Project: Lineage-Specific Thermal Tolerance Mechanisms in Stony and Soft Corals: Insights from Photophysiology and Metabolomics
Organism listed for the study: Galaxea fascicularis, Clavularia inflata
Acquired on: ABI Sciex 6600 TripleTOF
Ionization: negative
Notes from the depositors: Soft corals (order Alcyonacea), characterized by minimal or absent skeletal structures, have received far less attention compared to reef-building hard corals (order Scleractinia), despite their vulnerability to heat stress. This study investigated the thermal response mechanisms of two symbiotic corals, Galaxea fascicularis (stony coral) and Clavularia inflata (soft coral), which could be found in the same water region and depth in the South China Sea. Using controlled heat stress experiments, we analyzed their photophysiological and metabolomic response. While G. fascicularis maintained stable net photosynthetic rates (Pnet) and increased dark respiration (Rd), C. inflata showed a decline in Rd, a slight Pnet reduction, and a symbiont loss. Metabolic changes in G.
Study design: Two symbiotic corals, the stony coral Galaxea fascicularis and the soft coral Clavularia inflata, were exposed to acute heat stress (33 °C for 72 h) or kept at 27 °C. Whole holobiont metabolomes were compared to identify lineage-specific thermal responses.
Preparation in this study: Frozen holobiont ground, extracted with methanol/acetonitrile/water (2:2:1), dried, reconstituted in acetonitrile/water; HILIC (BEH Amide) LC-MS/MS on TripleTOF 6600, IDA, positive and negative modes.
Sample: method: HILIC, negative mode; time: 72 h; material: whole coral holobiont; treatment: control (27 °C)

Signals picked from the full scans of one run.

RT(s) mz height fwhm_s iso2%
108 203.081 2.3e4 14 -
108 349.200 2.2e4 6 -
108 581.202 2.0e4 11 -
108 868.642 1.9e4 4 -
108 844.604 1.4e4 8 -
108 906.627 1.1e4 5 -
108 538.262 1.0e4 5 -
108 159.029 9.7e3 10 -
108 892.611 9.0e3 5 -
108 940.609 8.7e3 11 -
108 232.028 7.4e3 13 -
108 276.071 5.5e3 13 -
108 895.656 5.5e3 3 -
108 295.093 5.2e3 47 -
108 413.177 4.7e3 9 -
108 490.297 3.8e3 7 -
108 796.245 3.3e3 6 -
109 957.553 3.7e4 28 -
109 900.634 3.4e4 6 21
109 284.043 3.2e4 8 12
109 845.607 2.9e4 7 -
109 794.606 2.7e4 5 -
109 856.641 2.7e4 7 -
109 859.612 2.7e4 15 20
109 832.597 2.5e4 7 39
109 857.622 2.4e4 6 -
109 101.024 1.9e4 10 -
109 387.086 1.9e4 35 -
109 521.285 1.6e4 13 -
109 131.034 1.5e4 10 -
109 959.563 1.0e4 28 -
109 494.236 9.3e3 3 -
109 305.174 8.2e3 5 -
109 725.524 7.6e3 17 -
109 421.091 7.0e3 11 -
109 89.024 6.4e3 11 -
109 155.072 5.3e3 3 -
109 881.633 5.0e3 3 -
109 498.192 4.9e3 9 -
109 904.602 4.5e3 9 -
110 886.622 4.5e4 7 19
110 818.585 3.0e4 7 38
110 274.067 2.0e4 4 -
110 937.565 1.7e4 24 -
110 371.104 1.5e4 50 -
110 708.379 1.5e4 5 -
110 453.123 1.3e4 9 -
110 821.606 1.2e4 8 -
110 458.138 1.2e4 9 -
110 849.462 1.2e4 11 -
110 878.604 1.0e4 6 -
110 530.164 9.6e3 16 -
110 275.072 6.9e3 10 -
110 237.051 5.7e3 23 -
110 228.077 4.8e3 35 -
110 463.120 4.6e3 15 -
110 323.184 4.2e3 5 -
110 566.212 3.5e3 9 -
110 454.207 3.4e3 7 -
110 356.144 4.2e4 12 -
110 898.614 2.8e4 10 -
110 367.209 2.7e4 9 -
110 842.629 2.4e4 7 -
110 517.301 2.0e4 5 -
110 264.062 1.9e4 11 -
110 234.043 1.9e4 36 -
110 344.085 1.7e4 24 -
110 853.608 1.5e4 10 -
110 896.608 1.5e4 6 -
110 328.113 1.4e4 9 -
110 84.009 1.2e4 9 -
110 433.109 1.2e4 13 -
110 913.586 9.9e3 11 -
110 265.057 8.7e3 7 -
110 768.595 7.0e3 5 -
110 423.104 6.9e3 11 -
110 71.014 6.4e3 11 -
110 338.075 6.2e3 14 -
110 463.151 6.2e3 11 -
110 841.604 4.9e3 5 -
110 601.180 4.8e3 12 -
110 253.052 4.5e3 9 -
110 391.209 4.5e3 30 -
110 384.107 4.4e3 8 -
110 178.061 4.1e3 20 -
110 890.589 4.0e3 18 -
110 776.552 3.6e3 5 -
110 363.128 3.5e3 28 -
111 377.118 1.8e4 10 -
111 167.081 1.6e4 13 -
111 191.019 1.5e4 27 -
111 653.374 1.4e4 11 -
111 139.050 1.3e4 10 -
111 378.093 1.1e4 8 -
111 780.588 1.1e4 11 -
111 530.155 1.0e4 5 -
111 544.163 9.2e3 23 -
111 374.142 9.0e3 15 -
111 666.368 8.2e3 7 -
111 168.014 6.4e3 18 -
111 434.106 4.6e3 14 -
112 754.578 3.2e4 6 -
112 462.116 2.3e4 14 -
112 376.116 2.0e4 11 -
112 75.008 1.3e4 27 -
112 850.590 1.3e4 10 -
112 331.148 1.1e4 13 -
112 894.595 6.8e3 11 -
112 572.168 3.7e3 7 -
112 148.007 3.3e4 24 -
112 852.605 2.7e4 9 -
112 793.579 2.2e4 7 -
112 182.048 2.2e4 12 -
112 790.544 1.5e4 11 -
112 791.558 1.2e4 7 -
112 256.084 6.6e3 11 -
112 329.118 3.7e3 6 -
113 694.401 1.9e4 11 -
113 864.571 1.5e4 8 -
113 365.194 1.1e4 20 -
113 910.575 7.8e3 9 -
113 909.557 7.5e3 19 -
113 897.618 6.2e3 11 -
113 287.069 6.2e3 20 -
113 581.169 5.8e3 7 -
113 317.210 4.8e3 6 -
113 1059.647 4.5e3 3 -
113 583.355 4.1e3 7 -
113 481.144 3.8e3 5 -
113 1037.556 3.2e3 5 -
113 476.134 2.9e3 8 -
114 789.542 1.7e4 5 -
114 344.143 1.2e4 12 -
114 762.524 1.1e4 6 75
114 491.288 8.8e3 6 -
114 838.567 8.7e3 3 -
114 908.568 8.0e3 6 -
114 162.022 4.4e3 20 -
114 711.191 4.3e3 26 -
114 507.278 4.1e3 7 -
114 570.324 4.0e3 3 -
114 936.665 3.2e3 9 -
114 809.565 3.1e3 5 -
114 487.179 2.9e3 7 -
114 199.056 2.6e3 10 -
114 125.928 2.3e3 22 -
114 829.574 4.6e4 9 -
114 868.577 3.6e4 7 -
114 381.262 3.1e4 11 -
114 243.043 2.1e4 15 -
114 355.113 1.8e4 36 -
114 802.547 1.7e4 7 50
114 786.567 1.5e4 5 -
114 366.194 1.1e4 12 -
114 866.584 1.1e4 11 -
114 237.034 7.6e3 4 -
114 766.564 5.4e3 6 -
114 915.593 3.1e3 6 -
115 498.144 2.1e4 19 -
115 138.021 1.3e4 11 -
115 862.564 1.2e4 9 -
115 902.594 1.0e4 6 -
115 841.579 9.9e3 8 -
115 307.189 9.7e3 5 -
115 811.557 8.4e3 7 -
115 844.575 7.8e3 3 -
115 152.037 7.8e3 14 -
115 884.566 6.9e3 3 -
115 822.536 3.4e3 4 -
116 858.603 4.2e4 10 -
116 816.544 2.4e4 6 -
116 714.543 2.1e4 6 -
116 772.553 1.5e4 5 -
116 860.603 1.5e4 7 -
116 861.583 1.1e4 8 -
116 810.552 8.0e3 6 -
116 960.603 5.3e3 5 -
116 808.524 4.8e3 3 -
116 533.367 4.0e3 5 -
116 267.147 3.9e3 5 -
116 835.578 3.7e3 5 -
116 441.110 2.5e3 8 -
116 775.530 1.5e4 5 -
116 144.012 1.3e4 9 -
116 383.108 2.3e3 8 -
117 388.160 1.5e4 7 -
117 1018.572 1.2e4 29 -
117 842.583 1.1e4 10 -
117 831.587 1.0e4 5 -
117 845.585 4.8e3 5 -
117 863.565 4.5e3 9 -
117 403.120 4.3e3 13 -
117 797.550 4.0e3 3 -
117 996.554 3.3e3 7 -
117 248.187 3.1e3 38 -
117 339.193 2.9e3 8 -
117 186.040 2.8e3 22 -
117 293.174 2.3e3 37 -
117 151.050 2.3e3 12 -
117 263.114 2.3e3 3 -
